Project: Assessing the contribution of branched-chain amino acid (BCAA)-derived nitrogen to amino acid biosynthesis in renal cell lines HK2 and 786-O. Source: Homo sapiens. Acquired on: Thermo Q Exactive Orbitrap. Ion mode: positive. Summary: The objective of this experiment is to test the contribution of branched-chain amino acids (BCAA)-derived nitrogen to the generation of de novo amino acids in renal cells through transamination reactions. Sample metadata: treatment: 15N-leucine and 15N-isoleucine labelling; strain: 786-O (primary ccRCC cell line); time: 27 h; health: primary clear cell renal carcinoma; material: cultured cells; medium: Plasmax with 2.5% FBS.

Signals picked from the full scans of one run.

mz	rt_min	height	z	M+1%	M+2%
146.980	18.17	3.1e6	-	-	-
100.112	18.17	1.0e6	-	-	-
89.107	18.19	4.1e5	-	-	-
104.070	18.21	1.9e6	-	-	-
88.075	18.21	1.0e6	-	-	-
147.162	18.25	4.8e5	-	-	-
86.096	18.29	2.6e5	-	-	-
94.609	18.32	1.9e6	-	-	-
275.243	18.40	2.8e6	1	15	-
118.061	18.44	2.3e6	1	4	-
145.653	18.44	3.6e5	-	-	-
88.075	18.47	1.1e6	-	-	-
102.127	18.47	7.1e5	-	-	-
114.091	18.49	2.5e6	-	-	-
111.066	18.49	5.6e5	-	-	-
118.061	18.51	2.0e6	1	4	-
106.086	18.51	3.1e5	-	-	-
174.136	18.51	2.9e5	-	-	-
122.081	18.53	1.9e6	-	-	-
139.018	18.59	2.4e6	-	-	-
217.688	18.59	3.3e5	-	-	-
214.191	18.59	2.8e5	-	-	-
158.165	18.72	2.8e5	-	-	-
145.653	18.74	2.8e5	-	-	-
98.984	18.87	9.1e5	-	-	-
136.075	18.87	9.0e5	-	-	-
114.625	18.89	2.1e6	-	-	-
145.653	18.89	5.6e5	-	-	-
121.615	18.89	4.0e5	-	-	-
115.127	18.89	2.7e5	-	-	-
139.017	19.02	2.5e6	-	-	-
129.138	19.02	9.9e5	-	-	-
217.202	19.02	7.7e5	-	-	-
261.120	19.02	5.8e5	-	-	-
136.075	19.04	1.0e6	-	-	-
216.680	19.09	3.1e5	-	-	-
111.117	19.11	2.3e6	-	-	-
136.112	19.11	5.7e5	-	-	-
102.077	19.11	2.4e5	-	-	-
180.044	19.26	6.4e5	-	-	-
97.991	19.37	1.6e6	-	-	-
88.112	19.37	4.5e5	-	-	-
141.051	19.39	2.6e5	-	-	-
157.028	19.39	2.6e5	-	-	-
163.003	19.43	3.2e5	-	-	-
271.143	19.45	6.0e5	-	-	-
388.052	19.45	4.0e5	-	-	-
290.254	19.45	2.8e5	-	-	-
386.055	19.47	4.4e5	-	-	-
123.040	19.60	8.6e5	-	-	-
220.182	19.63	2.5e5	-	-	-
98.984	19.67	7.7e5	-	-	-
287.280	19.71	7.5e5	-	-	-
164.066	19.77	7.2e5	-	-	-
102.127	19.80	7.1e5	-	-	-
152.128	19.80	2.8e5	-	-	-
136.075	19.82	1.1e6	-	-	-
139.018	19.84	2.7e6	1	6	-
98.984	19.84	8.3e5	-	-	-
114.625	19.84	6.1e5	-	-	-
138.645	19.84	4.1e5	-	-	-
101.059	19.84	2.6e5	-	-	-
277.259	19.97	2.5e6	1	15	-
216.206	19.97	5.8e5	1	14	-
98.984	20.06	8.6e5	-	-	-
146.980	20.14	2.0e6	-	-	-
107.617	20.14	1.2e6	-	-	-
136.075	20.14	1.0e6	-	-	-
121.615	20.14	1.0e6	-	-	-
143.039	20.14	9.0e5	-	-	-
138.645	20.14	8.5e5	-	-	-
160.180	20.14	2.8e5	-	-	-
242.222	20.21	3.6e5	-	-	-
138.144	20.25	2.8e6	-	-	-
98.984	20.25	8.8e5	-	-	-
129.138	20.36	9.3e5	-	-	-
146.980	20.40	1.9e6	-	-	-
138.645	20.42	9.8e5	-	-	-
88.075	20.42	9.5e5	-	-	-
122.604	20.42	3.5e5	-	-	-
174.196	20.42	3.4e5	-	-	-
214.227	20.45	1.5e6	1	13	-
140.997	20.45	2.7e5	-	-	-
102.091	20.49	7.2e5	-	-	-
119.039	20.49	3.3e5	-	-	-
136.075	20.51	1.0e6	-	-	-
98.984	20.53	8.6e5	-	-	-
288.224	20.59	9.4e5	-	-	-
143.039	20.59	9.3e5	1	7	-
306.254	20.68	2.7e5	-	-	-
98.984	20.70	8.6e5	-	-	-
136.075	20.74	9.7e5	-	-	-
273.228	20.77	5.0e5	-	-	-
216.066	20.81	7.3e5	-	-	-
374.062	20.81	2.7e5	-	-	-
88.075	20.87	9.1e5	-	-	-
182.023	20.87	6.5e5	-	-	-
332.279	20.90	2.9e5	-	-	-
372.065	20.90	2.7e5	-	-	-
138.645	20.92	3.7e5	-	-	-
